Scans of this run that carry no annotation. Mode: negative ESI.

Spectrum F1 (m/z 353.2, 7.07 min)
(353.2,100)

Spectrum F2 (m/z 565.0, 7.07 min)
(126.9,100)
(457.1,90)
(529.1,87)
(565.0,83)
(493.1,62)
(419.1,60)
(114.9,46)
(491.1,45)
(340.0,44)
(494.1,41)

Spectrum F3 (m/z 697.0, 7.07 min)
(697.0,100)
(599.0,29)
(126.9,26)
(600.0,16)
(601.0,15)

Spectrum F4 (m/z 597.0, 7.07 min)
(126.9,100)
(265.1,38)

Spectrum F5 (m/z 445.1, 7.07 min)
(126.9,100)

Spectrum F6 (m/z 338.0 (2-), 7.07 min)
(525.1,100)
(487.1,73)
(563.0,65)
(489.1,62)
(561.0,53)
(527.1,44)
(523.1,40)
(114.9,40)
(335.2,36)
(524.1,34)
(453.1,32)
(451.1,29)
(188.1,22)
(488.1,20)
(265.2,19)
(340.2,19)
(455.1,19)
(559.0,18)

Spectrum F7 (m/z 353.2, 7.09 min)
(353.2,100)

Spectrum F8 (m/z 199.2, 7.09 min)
(199.2,100)

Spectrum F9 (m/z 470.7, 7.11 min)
(470.7,100)
(126.9,50)
(325.2,23)

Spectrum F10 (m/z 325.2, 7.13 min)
(325.2,100)
(183.0,6)

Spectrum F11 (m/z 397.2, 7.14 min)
(397.2,100)
(289.9,21)

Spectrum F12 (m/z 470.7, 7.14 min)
(470.7,100)
(325.2,48)
(126.9,38)

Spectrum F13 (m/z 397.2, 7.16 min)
(397.2,100)

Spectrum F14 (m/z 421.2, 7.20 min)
(421.2,100)
(227.1,17)

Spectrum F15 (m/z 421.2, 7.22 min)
(421.2,100)
(126.9,13)

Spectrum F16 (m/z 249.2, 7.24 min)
(249.2,100)

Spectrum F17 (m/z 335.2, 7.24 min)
(209.2,100)
(253.1,44)
(335.2,32)

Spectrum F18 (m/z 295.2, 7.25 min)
(295.2,100)
(249.2,63)

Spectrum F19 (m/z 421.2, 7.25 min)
(421.2,100)

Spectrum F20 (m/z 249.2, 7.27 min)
(249.2,100)

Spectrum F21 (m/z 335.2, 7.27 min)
(209.2,100)
(335.2,30)
(210.2,19)
(221.2,18)
(265.2,14)
(228.9,12)
(253.1,11)

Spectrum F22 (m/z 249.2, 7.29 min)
(249.2,100)

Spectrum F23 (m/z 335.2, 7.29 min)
(209.2,100)
(210.2,33)
(100.1,24)
(188.9,20)
(335.2,20)
(191.1,20)
(134.1,16)

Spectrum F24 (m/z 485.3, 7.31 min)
(485.3,100)
(251.2,18)

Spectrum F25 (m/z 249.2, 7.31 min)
(249.2,100)
(249.2,26)
(232.2,20)

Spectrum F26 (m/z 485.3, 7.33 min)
(485.3,100)
(251.2,6)

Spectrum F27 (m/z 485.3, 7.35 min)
(485.3,100)
(126.9,8)

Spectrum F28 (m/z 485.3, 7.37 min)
(485.3,100)
(126.9,13)

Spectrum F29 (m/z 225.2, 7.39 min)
(225.2,100)

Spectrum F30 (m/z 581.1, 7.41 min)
(581.1,100)
(509.1,56)
(545.1,55)
(126.9,47)
(507.1,46)

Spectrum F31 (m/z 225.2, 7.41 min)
(225.2,100)

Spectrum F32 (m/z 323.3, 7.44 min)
(323.3,100)
(305.2,52)
(223.2,42)
(223.2,37)
(262.9,29)

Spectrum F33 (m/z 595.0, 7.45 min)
(595.0,100)
(301.2,99)
(557.1,61)
(559.1,51)
(593.0,42)
(489.1,23)
(595.1,22)
(523.1,21)
(561.1,20)

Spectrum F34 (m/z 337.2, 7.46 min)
(337.2,100)
(337.2,24)
(253.1,15)
(209.2,12)
(294.9,10)
(208.1,9)

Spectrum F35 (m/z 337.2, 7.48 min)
(337.2,100)
(337.2,45)
(209.2,28)
(253.1,17)
(101.1,13)
(335.2,13)

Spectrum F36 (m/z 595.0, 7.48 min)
(301.2,100)
(595.0,41)
(253.1,28)
(559.1,16)
(523.1,15)
(557.1,12)
(126.9,12)
(525.1,11)
(359.2,10)
(581.0,10)
(257.2,9)

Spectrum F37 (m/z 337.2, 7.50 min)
(337.2,100)
(209.2,66)
(101.1,48)
(337.2,31)
(152.1,18)
(107.1,15)

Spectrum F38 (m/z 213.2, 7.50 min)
(213.2,100)

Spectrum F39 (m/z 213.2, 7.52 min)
(213.2,100)

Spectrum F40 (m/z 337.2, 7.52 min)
(101.1,100)
(209.2,76)
(337.2,52)
(191.1,25)

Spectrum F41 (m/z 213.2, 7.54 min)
(213.2,100)

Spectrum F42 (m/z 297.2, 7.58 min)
(297.2,100)
(279.2,10)

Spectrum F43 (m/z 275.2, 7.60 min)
(275.2,100)

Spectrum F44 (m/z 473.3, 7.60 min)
(473.3,100)
(128.0,10)

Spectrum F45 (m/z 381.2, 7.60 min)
(381.2,100)

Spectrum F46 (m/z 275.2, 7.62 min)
(275.2,100)

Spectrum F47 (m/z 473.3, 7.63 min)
(473.3,100)
(126.9,26)

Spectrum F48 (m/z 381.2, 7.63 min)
(381.2,100)
(365.2,19)
(297.2,16)

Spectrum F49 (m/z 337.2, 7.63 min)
(101.1,100)
(209.2,98)
(126.9,24)
(210.2,21)

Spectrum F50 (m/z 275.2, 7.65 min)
(275.2,100)
(109.1,15)
(214.2,15)

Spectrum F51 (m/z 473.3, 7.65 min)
(473.3,100)
(126.9,21)
(131.1,20)
(257.1,17)

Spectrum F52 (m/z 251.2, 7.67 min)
(251.2,100)

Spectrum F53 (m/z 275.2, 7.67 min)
(275.2,100)
(186.9,32)

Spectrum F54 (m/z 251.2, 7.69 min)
(251.2,100)
(193.0,2)
(233.2,2)

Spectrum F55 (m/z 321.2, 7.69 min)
(321.2,100)
(321.2,71)

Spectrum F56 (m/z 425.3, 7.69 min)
(425.3,100)

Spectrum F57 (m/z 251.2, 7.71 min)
(251.2,100)

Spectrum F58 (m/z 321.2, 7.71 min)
(321.2,100)
(321.2,42)
(126.9,18)
(113.1,13)
(197.1,11)
(277.3,11)

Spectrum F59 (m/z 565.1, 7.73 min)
(529.1,100)
(531.1,92)
(527.1,77)
(126.9,72)
(565.1,70)
(457.1,65)

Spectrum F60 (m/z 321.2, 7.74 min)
(321.2,100)
(321.2,81)

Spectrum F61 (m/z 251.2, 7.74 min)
(251.2,100)
(159.9,3)

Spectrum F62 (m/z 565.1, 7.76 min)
(529.1,100)
(565.1,32)
(493.1,32)
(527.1,32)
(495.1,26)
(491.1,26)
(563.1,19)

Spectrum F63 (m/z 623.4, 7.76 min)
(443.4,100)
(119.0,63)
(444.4,47)
(179.1,36)
(126.9,32)
(113.0,22)
(253.1,19)

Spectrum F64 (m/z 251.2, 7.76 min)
(251.2,100)
(132.3,5)

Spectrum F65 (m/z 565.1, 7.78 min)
(529.1,100)
(491.1,63)
(527.1,34)
(528.1,33)
(493.1,33)
(530.1,33)
(492.1,31)
(527.1,30)
(531.1,27)
(565.1,27)

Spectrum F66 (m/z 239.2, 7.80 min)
(239.2,100)
(221.1,65)
(223.1,29)

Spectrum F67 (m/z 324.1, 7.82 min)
(126.9,100)
(253.0,23)
(160.9,21)
(299.8,21)

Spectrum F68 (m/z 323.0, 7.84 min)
(126.9,100)
(323.0,16)
(267.0,8)

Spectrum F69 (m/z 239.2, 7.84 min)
(239.2,100)
(153.0,66)

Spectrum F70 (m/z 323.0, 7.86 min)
(126.9,100)
(323.0,27)
(323.2,10)
(169.1,10)

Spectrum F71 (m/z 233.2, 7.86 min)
(233.2,100)

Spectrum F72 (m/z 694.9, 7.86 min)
(694.9,100)
(692.9,25)
(615.0,19)
(126.9,13)
(657.0,13)

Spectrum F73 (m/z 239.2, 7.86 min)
(239.2,100)
(221.1,96)

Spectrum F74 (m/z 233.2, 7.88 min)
(233.2,100)

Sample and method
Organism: Asparagopsis taxiformis
MS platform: Bruker timsTOF
Sampling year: 2023
Time: Winter
Material: gametophyte thalli
Sample: month: 2
Study: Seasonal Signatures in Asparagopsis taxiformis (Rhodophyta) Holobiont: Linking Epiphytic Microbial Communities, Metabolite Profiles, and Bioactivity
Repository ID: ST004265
